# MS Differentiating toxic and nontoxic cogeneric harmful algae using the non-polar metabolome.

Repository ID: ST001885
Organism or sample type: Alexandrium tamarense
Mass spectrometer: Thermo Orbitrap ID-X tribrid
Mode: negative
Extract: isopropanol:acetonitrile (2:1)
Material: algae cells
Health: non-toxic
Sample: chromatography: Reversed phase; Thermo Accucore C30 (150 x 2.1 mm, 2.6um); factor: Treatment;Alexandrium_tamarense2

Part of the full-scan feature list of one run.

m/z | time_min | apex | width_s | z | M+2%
702.500 | 5.08 | 1.7e6 | 5 | - | -
655.515 | 5.08 | 1.1e6 | 4 | 1 | 8
659.489 | 5.08 | 1.1e6 | 4 | - | -
649.454 | 5.12 | 1.1e6 | 5 | 1 | 14
729.512 | 5.14 | 1.6e6 | 5 | 1 | 11
1012.710 | 5.17 | 2.2e6 | 6 | 1 | 22
691.563 | 5.17 | 1.4e6 | 6 | 1 | 13
717.579 | 5.22 | 1.3e7 | 4 | 1 | 11
642.531 | 5.23 | 9.8e5 | 4 | 1 | 11
581.526 | 5.24 | 6.5e6 | 4 | 1 | 6
678.500 | 5.24 | 2.4e6 | 4 | - | -
679.496 | 5.25 | 8.8e6 | 4 | 1 | 9
950.673 | 5.25 | 1.8e6 | 4 | 1 | 24
775.550 | 5.25 | 1.6e6 | 5 | 1 | 16
635.489 | 5.25 | 1.5e6 | 3 | 1 | 8
1253.974 | 5.25 | 8.3e5 | 4 | 1 | 37
668.547 | 5.27 | 1.3e7 | 3 | 1 | 9
826.569 | 5.27 | 1.3e6 | 4 | 1 | 13
790.561 | 5.28 | 3.0e6 | 6 | 1 | 12
1544.022 | 5.28 | 2.3e6 | 3 | 1 | 60
953.528 | 5.29 | 1.7e8 | 7 | 1 | 36
1862.061 | 5.31 | 8.0e6 | 3 | 1 | -
1021.517 | 5.31 | 2.5e6 | 5 | 1 | 19
1067.507 | 5.32 | 8.2e5 | 3 | 1 | 27
816.576 | 5.33 | 7.2e6 | 6 | 1 | -
158.975 | 5.33 | 9.2e5 | 5 | - | -
1594.036 | 5.36 | 2.1e6 | 3 | 1 | 69
818.583 | 5.36 | 8.3e5 | 6 | - | -
608.526 | 5.37 | 5.5e6 | 4 | 1 | 9
717.579 | 5.37 | 1.6e6 | 4 | 1 | 12
570.510 | 5.38 | 4.3e6 | 4 | 1 | 6
729.512 | 5.39 | 8.9e6 | 6 | 1 | 11
728.515 | 5.39 | 2.4e6 | 6 | - | -
1326.013 | 5.39 | 1.3e6 | 4 | 1 | 51
900.658 | 5.39 | 9.7e5 | 5 | 1 | 19
685.505 | 5.39 | 8.1e6 | 4 | 1 | 11
626.536 | 5.39 | 1.5e6 | 4 | 1 | 10
481.427 | 5.40 | 1.2e6 | 4 | 1 | 6
969.523 | 5.41 | 3.9e7 | 6 | 1 | 25
972.524 | 5.41 | 2.9e6 | 4 | 1 | 8
1610.031 | 5.41 | 1.2e6 | 4 | 1 | 76
801.573 | 5.44 | 6.0e6 | 6 | 1 | 13
1291.884 | 5.44 | 2.5e6 | 4 | 1 | 55
691.599 | 5.44 | 1.0e6 | 5 | 1 | 13
967.544 | 5.45 | 2.1e7 | 5 | 1 | 21
983.539 | 5.45 | 1.0e6 | 8 | 1 | 21
711.520 | 5.46 | 5.5e6 | 6 | 1 | 12
1289.905 | 5.46 | 1.5e6 | 4 | 1 | 53
158.975 | 5.46 | 1.3e6 | 15 | - | -
970.546 | 5.47 | 9.8e5 | 3 | - | -
755.528 | 5.49 | 5.6e6 | 6 | 1 | 12
754.531 | 5.49 | 1.5e6 | 7 | - | -
837.568 | 5.50 | 5.5e6 | 4 | 1 | 19
881.575 | 5.52 | 1.2e6 | 4 | 1 | 18
790.561 | 5.53 | 2.3e6 | 5 | 1 | 12
816.576 | 5.57 | 1.5e7 | 6 | 1 | 13
884.564 | 5.57 | 8.9e5 | 5 | 1 | 13
801.565 | 5.58 | 2.0e6 | 4 | 1 | 13
967.544 | 5.59 | 1.7e7 | 4 | 1 | 21
731.594 | 5.59 | 2.8e6 | 5 | 1 | 13
629.480 | 5.61 | 5.5e6 | 4 | 1 | 7
953.529 | 5.61 | 1.6e6 | 4 | 1 | 17
628.484 | 5.61 | 1.4e6 | 4 | 1 | -
952.688 | 5.64 | 3.1e7 | 6 | 1 | 22
682.562 | 5.66 | 4.9e6 | 6 | 1 | 11
655.496 | 5.66 | 4.5e6 | 5 | 1 | 9
1020.676 | 5.66 | 1.1e6 | 8 | 1 | 25
654.500 | 5.66 | 1.1e6 | 6 | - | -
525.501 | 5.69 | 9.3e6 | 7 | 1 | 6
551.517 | 5.70 | 1.4e6 | 4 | 1 | 6
830.592 | 5.70 | 1.3e6 | 4 | 1 | 15
893.508 | 5.72 | 2.8e6 | 4 | 1 | 19
777.600 | 5.72 | 1.6e6 | 4 | 1 | 13
1464.042 | 5.73 | 1.1e6 | 3 | 1 | 56
983.539 | 5.75 | 5.2e7 | 7 | 1 | 27
986.541 | 5.75 | 3.6e6 | 7 | 1 | 10
1922.081 | 5.76 | 3.3e6 | 4 | 1 | -
1051.527 | 5.78 | 3.0e6 | 5 | 1 | 23
1097.517 | 5.78 | 9.4e5 | 4 | 1 | 42
731.594 | 5.82 | 2.2e6 | 6 | 1 | 13
610.541 | 5.83 | 2.5e6 | 5 | 1 | 6
804.576 | 5.84 | 9.8e5 | 6 | 1 | 13
681.512 | 5.86 | 4.2e6 | 5 | 1 | 9
682.562 | 5.86 | 1.4e6 | 4 | 1 | 11
680.515 | 5.86 | 1.0e6 | 5 | - | -
158.975 | 5.89 | 2.6e6 | 8 | 1 | -
1018.530 | 5.89 | 1.4e6 | 4 | 1 | 18
838.307 | 5.91 | 8.1e5 | 7 | 1 | 9
909.503 | 5.95 | 1.5e6 | 4 | 1 | 19
717.548 | 6.03 | 1.9e6 | 5 | 1 | 13
681.512 | 6.11 | 1.1e6 | 5 | 1 | 10
655.496 | 6.12 | 1.1e6 | 4 | 1 | 8
612.557 | 6.13 | 3.0e7 | 4 | 1 | 8
680.544 | 6.13 | 3.9e6 | 4 | 1 | 9
602.528 | 6.13 | 1.7e6 | 4 | 1 | 32
726.535 | 6.14 | 2.5e6 | 6 | 1 | 11
830.592 | 6.15 | 3.3e6 | 5 | 1 | 12
1579.132 | 6.15 | 9.9e5 | 4 | 1 | 77
818.592 | 6.17 | 9.9e5 | 6 | 1 | 12
1011.570 | 6.19 | 4.1e7 | 6 | 1 | 27
